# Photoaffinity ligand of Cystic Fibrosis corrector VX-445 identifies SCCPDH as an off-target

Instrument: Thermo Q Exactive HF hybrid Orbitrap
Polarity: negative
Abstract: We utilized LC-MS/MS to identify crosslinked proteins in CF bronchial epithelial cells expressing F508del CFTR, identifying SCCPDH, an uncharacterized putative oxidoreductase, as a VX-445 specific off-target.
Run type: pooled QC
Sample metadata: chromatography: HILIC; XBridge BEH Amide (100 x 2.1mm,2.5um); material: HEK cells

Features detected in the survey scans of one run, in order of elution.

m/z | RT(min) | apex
159.007 | 4.02 | 4.5e4
258.059 | 4.02 | 3.5e4
186.998 | 4.02 | 3.4e4
228.991 | 4.02 | 3.0e4
214.033 | 4.02 | 6.2e4
133.050 | 4.02 | 3.7e4
501.037 | 4.02 | 2.9e4
187.941 | 4.03 | 6.4e4
139.984 | 4.03 | 1.9e5
231.023 | 4.04 | 3.6e4
269.006 | 4.04 | 3.3e4
213.148 | 4.05 | 2.1e5
190.928 | 4.05 | 1.8e5
146.938 | 4.05 | 1.0e5
321.018 | 4.05 | 3.7e4
170.987 | 4.05 | 7.4e4
209.004 | 4.05 | 7.1e4
188.997 | 4.05 | 4.7e4
259.001 | 4.06 | 9.6e4
162.838 | 4.06 | 8.6e4
182.987 | 4.06 | 3.1e4
162.998 | 4.06 | 4.1e4
146.987 | 4.07 | 5.2e4
254.990 | 4.07 | 3.5e4
479.034 | 4.07 | 3.5e4
164.835 | 4.07 | 3.0e4
160.841 | 4.07 | 9.5e4
146.965 | 4.09 | 6.0e4
106.041 | 4.09 | 4.8e4
211.082 | 4.10 | 3.2e4
165.076 | 4.11 | 4.1e4
475.023 | 4.11 | 3.4e4
407.036 | 4.14 | 6.4e4
383.075 | 4.14 | 3.5e4
361.093 | 4.15 | 4.5e4
340.052 | 4.16 | 3.3e4
189.040 | 4.18 | 6.9e4
416.991 | 4.18 | 4.7e4
334.057 | 4.19 | 1.2e5
633.101 | 4.19 | 6.6e4
